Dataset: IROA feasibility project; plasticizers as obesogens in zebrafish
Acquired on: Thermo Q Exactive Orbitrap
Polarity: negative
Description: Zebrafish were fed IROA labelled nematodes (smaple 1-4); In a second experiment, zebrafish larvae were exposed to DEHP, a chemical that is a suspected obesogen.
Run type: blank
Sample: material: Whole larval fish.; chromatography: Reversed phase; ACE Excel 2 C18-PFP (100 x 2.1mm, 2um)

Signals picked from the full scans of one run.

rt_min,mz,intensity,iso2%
0.70,588.569,1.0e6,-
0.70,734.465,9.7e5,-
0.70,592.564,9.5e5,-
0.70,646.530,9.4e5,-
0.70,735.464,9.1e5,-
0.70,852.377,9.1e5,-
0.70,800.413,8.8e5,-
0.70,823.397,8.2e5,-
0.70,764.443,8.0e5,-
0.70,767.438,7.9e5,-
0.70,682.498,7.8e5,-
0.70,912.333,7.6e5,70
0.70,765.445,7.5e5,-
0.70,824.395,7.4e5,-
0.70,707.486,7.4e5,-
0.70,706.487,7.1e5,-
0.70,708.485,6.7e5,-
0.70,822.401,6.5e5,-
0.70,910.336,6.3e5,-
0.70,850.386,5.9e5,-
0.70,709.479,5.8e5,-
0.70,561.587,5.5e5,-
0.70,970.301,5.4e5,-
0.70,705.490,5.4e5,-
0.70,883.361,4.7e5,57
0.70,740.460,4.6e5,-
0.70,882.356,4.6e5,-
0.70,645.533,4.4e5,-
0.70,821.407,3.8e5,-
0.70,881.361,3.6e5,-
0.70,614.556,3.5e5,-
0.70,880.356,3.3e5,-
0.70,733.472,3.3e5,-
0.70,732.472,3.0e5,-
0.70,966.300,2.9e5,-
0.70,788.427,2.7e5,-
0.70,672.515,2.3e5,-
0.70,586.575,2.2e5,-
0.70,879.366,2.1e5,-
0.70,532.609,2.1e5,-
0.70,210.842,1.2e7,-
0.70,326.759,9.7e6,-
0.70,328.757,7.5e6,-
0.70,444.674,5.8e6,-
0.70,502.634,5.5e6,-
0.70,442.676,5.1e6,-
0.70,324.763,4.7e6,-
0.70,384.718,4.7e6,-
0.70,386.715,4.5e6,-
0.70,504.629,3.9e6,45
0.70,500.637,3.9e6,-
0.70,446.669,3.5e6,-
0.70,330.753,3.2e6,-
0.70,388.712,2.1e6,-
0.70,382.722,1.8e6,-
0.70,590.571,1.6e6,-
0.70,616.554,1.5e6,-
0.70,589.572,1.5e6,-
0.70,448.668,1.4e6,-
0.70,498.640,1.2e6,-
0.70,766.441,8.2e5,-
0.70,332.751,7.7e5,-
0.70,390.710,6.9e5,-
0.70,587.575,5.9e5,-
0.70,508.623,5.7e5,-
0.70,624.538,5.4e5,-
0.70,593.559,5.1e5,-
0.70,450.666,4.8e5,-
0.70,568.580,2.7e5,-
0.70,531.611,2.0e5,-
0.70,848.389,1.9e5,-
0.72,80.974,7.0e6,47
0.72,170.847,4.0e5,-
0.72,168.850,3.5e5,-
0.72,160.842,1.5e6,-
0.72,162.839,1.5e6,31
0.73,132.030,2.2e5,-
0.74,197.808,4.0e6,52
0.74,195.810,3.2e6,-
0.74,201.802,4.7e5,-
0.74,140.994,3.9e5,38
0.74,193.816,1.9e5,-
0.74,202.998,1.4e6,-
0.74,202.002,1.1e6,-
0.74,177.002,8.5e5,2
0.74,176.005,4.5e5,4
0.74,247.005,3.1e5,-
0.74,246.008,2.9e5,-
0.74,201.005,2.9e5,-
0.74,114.984,2.8e5,-
0.75,154.898,3.2e5,-
0.76,132.995,6.4e5,-
0.76,204.905,3.0e5,-
0.76,156.896,2.1e5,-
0.76,146.946,1.8e6,35
0.76,204.980,3.5e5,-
0.76,284.846,2.0e5,-
0.76,286.842,1.9e5,-
0.76,258.924,2.6e5,-
0.76,74.961,2.2e5,-
